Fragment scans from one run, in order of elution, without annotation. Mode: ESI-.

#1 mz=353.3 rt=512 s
353.3=100

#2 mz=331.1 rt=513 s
126.9=100
329.3=67
331.1=61
331.3=18

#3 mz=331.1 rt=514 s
126.9=100
231.6=21
311.3=36
312.3=25
329.3=65
331.1=47
331.3=22

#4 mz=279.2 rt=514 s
261.2=8
279.2=100

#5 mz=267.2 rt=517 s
267.2=100

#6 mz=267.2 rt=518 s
267.2=100

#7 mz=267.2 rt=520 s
267.2=100

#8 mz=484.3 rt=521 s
105.0=11
115.0=4
190.0=6
312.3=100
313.3=12

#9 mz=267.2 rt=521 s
206.2=17
267.2=100

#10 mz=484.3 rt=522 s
105.0=5
312.3=100
313.3=14

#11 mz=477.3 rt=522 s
303.5=11
477.3=100
477.4=70

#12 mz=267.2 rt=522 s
267.2=100

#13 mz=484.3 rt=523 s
105.0=8
145.0=8
171.0=11
189.0=7
265.2=7
312.3=8
312.3=100
313.3=17
313.3=21

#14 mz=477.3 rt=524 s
477.3=100
477.4=56

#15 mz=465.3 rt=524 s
126.9=51
389.3=38
405.3=6
407.3=51
465.3=100

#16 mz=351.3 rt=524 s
305.2=51
306.2=18
334.3=21
351.3=100

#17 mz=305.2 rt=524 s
219.1=100
264.1=8
289.2=55
290.2=9
305.2=36

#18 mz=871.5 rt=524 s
126.9=100
305.1=22
491.3=18
871.5=75

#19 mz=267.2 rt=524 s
267.2=100

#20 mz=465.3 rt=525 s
126.9=49
287.7=7
389.3=43
407.3=100
408.3=9
465.3=99

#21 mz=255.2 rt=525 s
129.1=14
255.2=100

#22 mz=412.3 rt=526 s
365.2=100

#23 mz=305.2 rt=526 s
146.3=8
219.1=100
220.1=9
289.2=57
290.2=8
305.2=57

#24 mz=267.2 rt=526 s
267.2=100

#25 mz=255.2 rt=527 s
216.2=12
255.2=100

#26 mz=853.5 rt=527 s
126.9=100
533.3=17
816.5=30
853.5=89

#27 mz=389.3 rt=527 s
329.3=100

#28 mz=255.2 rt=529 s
255.2=100

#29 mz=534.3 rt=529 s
115.0=8
125.0=9
126.9=69
312.3=100
313.3=21
366.3=10
473.4=62
474.4=25
475.4=13

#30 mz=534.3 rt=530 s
126.9=70
205.3=6
227.2=6
312.3=100
313.3=16
410.3=12
473.4=57
474.4=18
475.4=9
534.4=10

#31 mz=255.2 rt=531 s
255.2=100

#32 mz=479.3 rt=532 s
409.3=16
479.3=100

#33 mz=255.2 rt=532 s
255.2=100

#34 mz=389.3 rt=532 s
329.3=100

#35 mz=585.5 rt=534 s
255.2=100
256.2=14

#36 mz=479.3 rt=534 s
479.3=100

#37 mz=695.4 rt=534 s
126.9=20
161.1=100
162.1=9
207.8=5
218.8=5
235.1=10
255.2=32
256.2=21
257.2=5
397.2=13
398.2=7
491.3=5
635.4=14

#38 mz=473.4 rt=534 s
220.1=34
473.4=100

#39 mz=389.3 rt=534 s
329.3=100

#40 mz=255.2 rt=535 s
237.2=1
255.2=100

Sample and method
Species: Asparagopsis taxiformis
MS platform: Bruker timsTOF
Run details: material: gametophyte thalli; extract: crude extract; time: Summer; sampling year: 2022; fractiontype: Crude; sample source: sample
Study: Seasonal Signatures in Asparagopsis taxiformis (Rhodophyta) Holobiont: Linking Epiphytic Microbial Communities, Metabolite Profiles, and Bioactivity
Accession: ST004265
